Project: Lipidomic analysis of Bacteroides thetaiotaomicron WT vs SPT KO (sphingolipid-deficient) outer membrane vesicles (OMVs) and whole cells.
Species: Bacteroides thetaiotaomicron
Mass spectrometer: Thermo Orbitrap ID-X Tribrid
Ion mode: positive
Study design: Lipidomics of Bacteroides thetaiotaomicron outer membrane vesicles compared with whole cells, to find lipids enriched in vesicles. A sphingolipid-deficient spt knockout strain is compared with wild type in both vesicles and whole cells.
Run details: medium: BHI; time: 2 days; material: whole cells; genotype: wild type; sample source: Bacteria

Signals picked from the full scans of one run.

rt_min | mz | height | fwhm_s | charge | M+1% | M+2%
0.63 | 506.318 | 8.4e4 | 1 | - | - | -
0.63 | 357.213 | 8.2e4 | 2 | - | - | -
0.63 | 243.084 | 8.2e4 | 1 | - | - | -
0.63 | 546.769 | 8.2e4 | 2 | - | - | -
0.63 | 343.187 | 8.2e4 | 2 | - | - | -
0.63 | 266.090 | 8.1e4 | 2 | - | - | -
0.63 | 300.202 | 8.0e4 | 1 | - | - | -
0.63 | 497.271 | 7.7e4 | 1 | - | - | -
0.63 | 449.237 | 7.7e4 | 1 | - | - | -
0.63 | 294.143 | 7.5e4 | 1 | - | - | -
0.63 | 525.195 | 7.0e4 | 2 | - | - | -
0.63 | 603.280 | 6.8e4 | 1 | - | - | -
0.63 | 317.150 | 6.5e4 | 1 | - | - | -
0.63 | 518.281 | 1.6e5 | 2 | - | - | -
0.63 | 488.271 | 1.3e5 | 2 | - | - | -
0.63 | 262.165 | 1.2e5 | 2 | - | - | -
0.63 | 251.137 | 1.0e5 | 2 | - | - | -
0.63 | 231.170 | 9.4e4 | 2 | - | - | -
0.63 | 562.306 | 9.4e4 | 2 | - | - | -
0.63 | 479.255 | 9.0e4 | 2 | - | - | -
0.63 | 287.110 | 8.6e4 | 2 | - | - | -
0.63 | 267.077 | 7.8e4 | 2 | - | - | -
0.63 | 437.236 | 7.7e4 | 2 | - | - | -
0.64 | 294.227 | 1.4e5 | 2 | - | - | -
0.64 | 288.217 | 1.2e5 | 2 | - | - | -
0.64 | 320.243 | 8.4e4 | 2 | - | - | -
0.65 | 652.412 | 2.1e5 | 2 | 1 | 31 | -
0.65 | 292.248 | 6.6e4 | 8 | 1 | 14 | -
0.67 | 696.438 | 6.9e4 | 3 | 1 | 44 | -
1.04 | 283.105 | 6.6e4 | 9 | - | - | -
1.31 | 310.213 | 7.0e4 | 12 | 1 | 18 | -
1.47 | 227.139 | 7.4e4 | 22 | 1 | 14 | -
2.25 | 372.187 | 7.6e4 | 29 | - | - | -
2.30 | 416.213 | 1.3e5 | 21 | 1 | 18 | -
2.32 | 264.217 | 7.4e4 | 30 | - | - | -
2.36 | 460.239 | 1.4e5 | 20 | - | - | -
2.38 | 246.206 | 4.1e5 | 30 | 1 | 15 | -
2.40 | 278.233 | 3.7e5 | 30 | 1 | 16 | -
2.42 | 228.196 | 1.1e5 | 26 | - | - | -
2.45 | 504.265 | 2.0e5 | 15 | 1 | 22 | -
2.49 | 432.280 | 1.5e5 | 16 | 1 | 18 | -
2.52 | 548.291 | 1.8e5 | 10 | - | - | -
2.56 | 476.307 | 2.8e5 | 10 | 1 | 21 | 4
2.57 | 534.312 | 8.9e4 | 8 | - | - | -
2.58 | 592.318 | 9.4e4 | 7 | - | - | -
2.60 | 260.222 | 2.5e5 | 41 | - | - | -
2.60 | 306.121 | 2.1e5 | 5 | 1 | 18 | -
2.61 | 520.333 | 3.3e5 | 7 | 1 | 25 | 5
2.61 | 284.139 | 1.1e5 | 5 | 1 | 14 | -
2.67 | 292.248 | 1.7e5 | 19 | 1 | 17 | -
2.68 | 564.359 | 2.8e5 | 4 | 1 | 26 | 7
2.71 | 333.121 | 9.0e4 | 3 | 1 | 15 | -
2.74 | 608.385 | 1.8e5 | 3 | 1 | 31 | 7
2.74 | 288.253 | 1.3e5 | 8 | 1 | 17 | -
2.75 | 374.144 | 4.9e5 | 4 | 1 | 15 | 2
2.75 | 306.264 | 4.1e5 | 8 | 1 | 16 | -
2.75 | 274.238 | 3.8e5 | 14 | 1 | 16 | -
2.76 | 256.227 | 1.4e5 | 9 | 1 | 15 | -
2.79 | 652.412 | 1.2e5 | 3 | 1 | 32 | -
2.82 | 568.298 | 1.8e5 | 4 | 1 | 32 | 6
2.84 | 696.438 | 7.4e4 | 2 | 1 | 38 | -
2.88 | 286.238 | 1.1e5 | 18 | 1 | 18 | -
2.90 | 566.312 | 1.8e5 | 3 | 2 | 63 | -
2.92 | 306.264 | 4.7e5 | 5 | 1 | 15 | -
2.92 | 274.238 | 3.8e5 | 5 | 1 | 15 | -
2.92 | 256.227 | 1.6e5 | 4 | 1 | 18 | -
2.94 | 819.461 | 1.4e5 | 3 | 1 | 38 | 12
2.95 | 318.264 | 1.9e5 | 10 | 1 | 20 | -
2.99 | 265.097 | 2.1e5 | 4 | 1 | 17 | -
3.00 | 243.120 | 2.0e5 | 3 | 1 | 11 | -
3.00 | 467.301 | 7.4e4 | 2 | 2 | 51 | -
3.02 | 489.314 | 6.5e4 | 2 | 2 | 59 | -
3.03 | 318.264 | 1.5e5 | 3 | 1 | 18 | -
3.05 | 511.328 | 7.1e4 | 3 | 2 | 38 | -
3.08 | 270.243 | 2.5e5 | 4 | 1 | 14 | -
3.08 | 323.206 | 2.0e5 | 9 | 1 | 17 | -
3.08 | 302.269 | 1.8e5 | 4 | 1 | 20 | -
3.08 | 820.457 | 6.9e4 | 3 | 1 | 34 | -
3.09 | 269.126 | 1.5e5 | 3 | 1 | 12 | -
3.09 | 247.144 | 1.0e5 | 3 | 1 | 12 | -
3.12 | 367.233 | 7.6e4 | 5 | - | - | -
3.12 | 873.968 | 6.6e4 | 4 | 2 | 74 | -
3.13 | 384.259 | 8.9e4 | 5 | 1 | 23 | -
3.14 | 243.120 | 2.8e5 | 2 | 1 | 10 | -
3.16 | 336.274 | 7.8e4 | 2 | - | - | -
3.17 | 254.173 | 2.0e5 | 8 | 1 | 15 | -
3.17 | 356.137 | 7.1e4 | 2 | 1 | 23 | -
3.17 | 257.136 | 7.5e4 | 2 | - | - | -
3.17 | 222.146 | 7.5e4 | 10 | - | - | -
3.18 | 332.280 | 1.1e5 | 3 | 1 | 19 | -
3.20 | 500.307 | 6.9e4 | 3 | 1 | 23 | -
3.22 | 828.927 | 7.4e4 | 5 | 2 | 105 | -
3.23 | 388.235 | 1.2e5 | 2 | 1 | 26 | -
3.23 | 254.223 | 8.5e4 | 8 | 1 | 15 | -
3.24 | 609.361 | 1.8e5 | 2 | 1 | 33 | -
3.25 | 688.373 | 2.1e5 | 4 | 2 | 76 | -
3.25 | 442.301 | 1.9e5 | 2 | 1 | 19 | -
3.25 | 470.296 | 7.4e4 | 2 | - | - | -
3.25 | 466.228 | 1.5e5 | 2 | 1 | 27 | -
3.25 | 449.202 | 7.8e4 | 2 | - | - | -
3.25 | 471.184 | 6.9e4 | 2 | 1 | 21 | -
3.26 | 266.173 | 1.3e5 | 6 | 1 | 16 | -
3.26 | 464.286 | 1.2e5 | 2 | 1 | 19 | -
3.27 | 809.773 | 7.4e4 | 4 | 3 | 91 | -
3.27 | 454.301 | 1.8e5 | 3 | 1 | 20 | -
3.27 | 514.322 | 1.5e5 | 2 | 1 | 30 | -
3.28 | 284.258 | 2.8e5 | 3 | 1 | 15 | -
3.28 | 316.285 | 1.8e5 | 3 | 1 | 19 | -
3.28 | 257.136 | 6.8e4 | 2 | - | - | -
3.29 | 508.312 | 1.4e5 | 2 | 1 | 21 | -
3.29 | 241.097 | 7.7e4 | 2 | - | - | -
3.29 | 498.327 | 3.5e5 | 3 | 1 | 24 | 5
3.29 | 283.142 | 2.3e5 | 2 | 1 | 16 | -
3.29 | 261.160 | 1.9e5 | 2 | 1 | 17 | -
3.29 | 558.349 | 1.8e5 | 2 | 1 | 31 | -
3.29 | 249.196 | 7.2e4 | 4 | - | - | -
3.30 | 385.177 | 9.7e4 | 2 | 1 | 17 | -
3.30 | 731.858 | 9.3e4 | 3 | 2 | 111 | -
3.31 | 602.375 | 1.8e5 | 2 | 1 | 30 | -
3.31 | 552.338 | 1.3e5 | 2 | 1 | 25 | -
3.31 | 542.354 | 4.3e5 | 3 | 1 | 29 | 4
3.32 | 646.401 | 1.6e5 | 2 | 1 | 33 | -
3.33 | 381.249 | 2.1e5 | 5 | 1 | 18 | -
3.33 | 596.364 | 1.3e5 | 2 | 1 | 21 | -
3.33 | 586.380 | 4.5e5 | 4 | 1 | 27 | 4
3.33 | 398.275 | 2.8e5 | 5 | 1 | 16 | -
3.33 | 690.428 | 1.2e5 | 2 | 1 | 30 | -
3.34 | 399.178 | 3.1e5 | 3 | 1 | 25 | -
3.34 | 362.160 | 2.9e5 | 4 | 1 | 25 | -
3.34 | 317.126 | 1.9e5 | 2 | 1 | 17 | -
3.34 | 295.144 | 1.1e5 | 2 | - | - | -
3.35 | 630.406 | 3.6e5 | 4 | 1 | 28 | 7
3.35 | 640.391 | 9.4e4 | 3 | 1 | 36 | -
3.35 | 674.432 | 2.6e5 | 4 | 1 | 35 | 7
3.35 | 337.198 | 8.1e4 | 3 | - | - | -
3.36 | 750.485 | 4.8e5 | 4 | 1 | 35 | 9
3.36 | 442.301 | 2.6e5 | 4 | 1 | 21 | -
3.36 | 966.530 | 1.1e5 | 3 | 1 | 60 | 22
3.36 | 425.275 | 8.1e4 | 4 | 1 | 15 | -
3.36 | 684.417 | 7.0e4 | 2 | 1 | 29 | -
3.37 | 509.352 | 2.8e5 | 2 | 1 | 21 | -
3.37 | 718.459 | 1.4e5 | 4 | 1 | 39 | 11
3.37 | 241.141 | 1.0e5 | 7 | 1 | 13 | -
3.37 | 257.136 | 1.5e5 | 3 | 1 | 12 | -
3.37 | 794.511 | 1.3e5 | 4 | 1 | 39 | 10
3.37 | 507.336 | 9.9e4 | 2 | 1 | 36 | -
3.38 | 261.110 | 2.1e5 | 6 | 1 | 14 | -
3.38 | 389.251 | 7.9e4 | 4 | 1 | 17 | -
3.38 | 345.085 | 7.8e4 | 7 | - | - | -
3.39 | 236.162 | 2.4e5 | 4 | - | - | -
3.40 | 557.221 | 9.6e4 | 3 | 1 | 29 | -
3.40 | 366.107 | 7.8e4 | 7 | - | - | -
3.41 | 717.388 | 1.3e5 | 3 | 2 | 75 | -
3.41 | 744.915 | 6.9e4 | 2 | 2 | 98 | -
3.41 | 357.189 | 7.1e4 | 4 | 1 | 20 | -
3.43 | 406.186 | 1.3e5 | 3 | 1 | 18 | -
3.43 | 268.238 | 1.3e5 | 3 | 1 | 19 | -
3.43 | 351.238 | 1.0e5 | 4 | 1 | 13 | -
3.43 | 238.178 | 9.5e4 | 4 | - | - | -
3.44 | 330.300 | 1.3e5 | 3 | 1 | 19 | -
3.44 | 941.036 | 7.3e4 | 2 | 2 | 121 | -
3.44 | 356.280 | 7.2e4 | 3 | 1 | 22 | -
3.45 | 316.285 | 3.6e5 | 3 | 1 | 17 | -
3.45 | 298.274 | 1.4e5 | 3 | 1 | 17 | -
3.45 | 368.264 | 1.2e5 | 5 | 1 | 22 | -
3.45 | 293.085 | 1.4e5 | 5 | - | - | -
3.45 | 396.259 | 8.5e4 | 4 | 1 | 29 | -
3.45 | 227.070 | 7.2e4 | 6 | - | - | -
3.46 | 280.188 | 1.4e5 | 3 | 1 | 18 | -
3.47 | 473.272 | 1.3e5 | 4 | 1 | 23 | -
3.47 | 227.212 | 1.1e5 | 3 | - | - | -
3.47 | 847.448 | 8.4e4 | 2 | 2 | 100 | -
3.47 | 652.867 | 4.7e5 | 2 | 2 | 68 | -
3.48 | 390.212 | 8.5e4 | 3 | 1 | 15 | -
3.48 | 795.475 | 6.8e4 | 2 | 2 | 89 | -
3.49 | 373.186 | 2.3e5 | 4 | 1 | 19 | -
3.49 | 360.311 | 2.1e5 | 3 | 1 | 23 | -
3.49 | 328.285 | 9.7e4 | 3 | 1 | 22 | -
3.49 | 254.173 | 1.1e5 | 2 | - | - | -
3.50 | 643.257 | 1.9e5 | 2 | 1 | 28 | -
3.50 | 566.281 | 1.1e5 | 2 | 1 | 26 | -
3.50 | 312.251 | 1.1e5 | 2 | - | - | -
3.50 | 290.269 | 8.8e4 | 3 | - | - | -
3.51 | 456.317 | 2.0e5 | 4 | 1 | 30 | -
3.53 | 501.267 | 1.9e5 | 4 | - | - | -
3.53 | 922.041 | 6.9e4 | 3 | 2 | 109 | -
3.53 | 324.251 | 9.1e4 | 2 | - | - | -
3.53 | 346.155 | 8.5e4 | 2 | - | - | -
3.54 | 244.191 | 2.0e5 | 2 | - | - | -
3.54 | 258.206 | 1.4e5 | 2 | - | - | -
3.54 | 302.269 | 1.2e5 | 2 | 1 | 20 | -
3.54 | 240.196 | 9.1e4 | 2 | - | - | -
3.54 | 208.170 | 8.2e4 | 2 | - | - | -
3.54 | 273.206 | 7.4e4 | 2 | - | - | -
3.55 | 339.157 | 4.9e5 | 2 | 1 | 22 | -
3.55 | 334.201 | 1.6e5 | 2 | 1 | 28 | -
3.55 | 427.267 | 4.0e5 | 4 | 1 | 22 | -
3.55 | 425.311 | 2.1e5 | 4 | 1 | 26 | -
3.55 | 302.938 | 1.2e5 | 77 | - | - | -
3.55 | 235.087 | 9.0e4 | 2 | - | - | -
